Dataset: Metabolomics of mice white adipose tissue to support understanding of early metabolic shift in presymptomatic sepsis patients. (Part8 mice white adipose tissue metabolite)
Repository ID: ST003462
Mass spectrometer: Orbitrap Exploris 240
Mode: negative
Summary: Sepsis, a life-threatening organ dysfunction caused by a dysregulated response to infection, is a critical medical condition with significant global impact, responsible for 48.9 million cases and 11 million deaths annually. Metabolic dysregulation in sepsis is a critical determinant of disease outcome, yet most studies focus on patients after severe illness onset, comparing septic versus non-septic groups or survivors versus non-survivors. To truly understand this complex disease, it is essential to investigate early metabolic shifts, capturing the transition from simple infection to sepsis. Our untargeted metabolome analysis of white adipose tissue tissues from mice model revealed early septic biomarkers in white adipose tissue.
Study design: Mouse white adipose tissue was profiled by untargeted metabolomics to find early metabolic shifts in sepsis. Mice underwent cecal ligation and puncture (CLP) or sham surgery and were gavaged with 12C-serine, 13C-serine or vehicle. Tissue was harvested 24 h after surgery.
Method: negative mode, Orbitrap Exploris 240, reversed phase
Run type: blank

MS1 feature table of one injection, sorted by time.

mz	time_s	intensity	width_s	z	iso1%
470.198	868	1.0e5	11	1	36
475.196	868	9.9e4	12	-	-
188.888	868	5.7e4	33	-	-
346.864	868	4.6e4	35	-	-
410.198	868	4.1e4	9	-	-
550.799	868	3.8e4	9	-	-
388.890	868	3.4e4	23	-	-
330.899	868	3.1e4	17	-	-
130.939	868	2.8e4	11	-	-
261.881	868	2.8e4	9	-	-
633.167	868	7.5e4	11	-	-
557.814	868	3.3e4	7	-	-
432.182	868	2.8e4	8	-	-
591.120	868	2.7e4	7	-	-
538.825	868	2.7e4	5	-	-
466.161	869	8.3e4	13	-	-
444.106	869	7.7e4	12	-	-
712.458	869	6.3e4	11	-	-
178.960	869	4.8e4	9	-	-
193.997	869	3.9e4	17	-	-
328.891	869	3.3e4	29	-	-
123.911	869	3.0e4	7	-	-
220.945	869	3.0e4	6	-	-
455.138	870	4.7e4	12	-	-
442.152	870	4.0e4	12	-	-
191.946	870	3.5e4	12	-	-
528.201	870	3.5e4	9	-	-
250.884	870	3.2e4	3	-	-
309.174	870	3.0e4	6	-	-
147.942	870	2.9e4	5	-	-
463.162	870	2.9e4	8	-	-
473.190	870	9.1e4	11	-	-
393.894	870	4.7e4	25	-	-
404.954	870	4.2e4	32	-	-
184.890	870	3.9e4	25	-	-
164.836	870	3.8e4	38	-	-
195.855	871	3.2e4	14	-	-
402.851	871	2.5e4	8	-	-
542.180	872	4.9e4	11	-	-
262.858	872	4.4e4	22	-	-
327.906	872	3.4e4	27	-	-
214.926	872	3.3e4	7	-	-
178.904	872	3.1e4	5	-	-
117.000	872	2.9e4	12	-	-
369.878	872	2.5e4	6	-	-
398.887	872	3.7e4	9	-	-
225.799	872	3.1e4	5	-	-
482.811	872	3.0e4	11	-	-
337.876	872	2.7e4	5	-	-
533.807	872	2.6e4	7	-	-
131.935	872	2.6e4	6	-	-
464.803	873	4.6e4	16	-	-
141.936	873	3.8e4	3	-	-
450.843	873	3.3e4	7	-	-
138.900	873	2.9e4	6	-	-
212.921	874	6.2e4	8	-	-
197.939	874	3.4e4	6	-	-
605.757	874	3.2e4	5	-	-
206.979	874	3.1e4	6	-	-
535.807	874	3.6e4	16	-	-
135.895	874	3.2e4	12	-	-
186.934	875	4.8e4	13	-	-
246.908	875	4.1e4	18	-	-
673.742	875	3.9e4	18	-	-
325.907	875	3.6e4	22	-	-
598.854	875	3.5e4	12	-	-
214.880	875	3.4e4	9	-	-
154.974	876	4.4e4	24	-	-
480.811	876	3.5e4	3	-	-
527.808	876	2.6e4	7	-	-
278.890	876	4.2e4	28	-	-
507.876	876	3.5e4	31	-	-
343.893	876	3.4e4	7	-	-
321.889	876	2.8e4	11	-	-
219.950	878	1.0e5	7	-	-
220.945	878	3.9e4	12	-	-
156.895	878	3.1e4	8	-	-
178.949	878	2.9e4	4	-	-
128.871	878	3.6e4	5	-	-
432.182	878	2.9e4	3	-	-
256.868	878	2.8e4	6	-	-
451.808	880	3.2e4	7	-	-
199.894	880	2.9e4	10	-	-
176.949	880	4.5e4	82	-	-
191.932	880	4.3e4	33	-	-
519.778	880	3.9e4	8	-	-
306.924	880	3.8e4	14	-	-
199.887	880	3.4e4	7	-	-
306.859	880	2.7e4	5	-	-
134.875	881	3.8e4	14	-	-
89.941	881	3.4e4	23	-	-
488.808	881	3.1e4	4	-	-
556.720	881	3.0e4	8	-	-
292.883	881	2.8e4	11	-	-
466.796	881	2.7e4	10	-	-
756.740	882	3.1e4	7	-	-
525.773	882	3.1e4	5	-	-
187.947	882	2.9e4	8	-	-
130.984	882	3.2e4	20	-	-
141.936	882	3.0e4	9	-	-
539.825	882	2.7e4	5	-	-
218.952	883	3.5e4	18	-	-
191.843	883	2.6e4	9	-	-
172.830	884	4.0e4	12	-	-
219.846	884	3.9e4	15	-	-
157.863	884	4.7e4	32	-	-
191.946	884	2.9e4	5	-	-
237.959	884	2.8e4	7	-	-
624.707	884	2.7e4	5	-	-
250.884	885	4.1e4	10	-	-
164.836	885	3.8e4	6	-	-
147.939	885	3.8e4	15	-	-
602.766	885	3.1e4	9	-	-
557.814	885	2.8e4	8	-	-
538.826	885	2.8e4	10	-	-
183.856	886	1.1e5	3	-	-
135.895	886	3.7e4	7	-	-
308.863	886	3.7e4	11	-	-
385.164	886	3.2e4	8	-	-
665.778	886	3.1e4	5	-	-
527.808	886	2.5e4	4	-	-
241.914	886	1.1e5	3	-	-
260.902	886	5.1e4	7	-	-
225.799	886	4.4e4	9	-	-
216.870	886	4.0e4	28	-	-
318.798	886	3.9e4	18	-	-
117.000	886	3.4e4	13	-	-
437.814	886	3.1e4	22	-	-
191.937	886	2.6e4	6	-	-
259.872	887	3.6e4	12	-	-
417.849	887	3.3e4	9	-	-
178.904	887	3.3e4	16	-	-
679.704	887	2.9e4	7	-	-
398.887	888	3.9e4	4	-	-
159.947	888	3.3e4	10	-	-
519.778	888	3.2e4	5	-	-
199.887	888	2.8e4	5	-	-
102.942	888	3.2e4	4	-	-
384.935	889	4.9e4	28	-	-
678.796	889	4.0e4	10	-	-
256.868	889	3.8e4	15	-	-
482.810	889	2.9e4	5	-	-
187.947	889	2.8e4	9	-	-
541.824	890	3.9e4	6	-	-
319.890	890	3.4e4	7	-	-
147.942	891	4.1e4	18	-	-
474.781	891	3.5e4	5	-	-
456.132	891	2.8e4	6	-	-
522.776	891	2.7e4	7	-	-
294.880	891	3.5e4	8	-	-
488.778	891	2.8e4	5	-	-
157.881	891	2.8e4	7	-	-
321.872	891	2.8e4	7	-	-
617.767	891	2.7e4	6	-	-
253.965	891	2.7e4	3	-	-
118.993	891	2.6e4	7	-	-
306.925	892	3.3e4	13	-	-
203.074	892	3.3e4	8	-	-
466.796	892	2.5e4	5	-	-
278.890	893	4.1e4	3	-	-
134.988	893	2.7e4	7	-	-
480.811	894	3.9e4	9	-	-
327.831	894	3.3e4	14	-	-
402.851	894	3.0e4	4	-	-
195.855	895	3.1e4	5	-	-
130.940	897	3.2e4	5	-	-
197.924	897	2.9e4	4	-	-
342.825	897	2.9e4	7	-	-
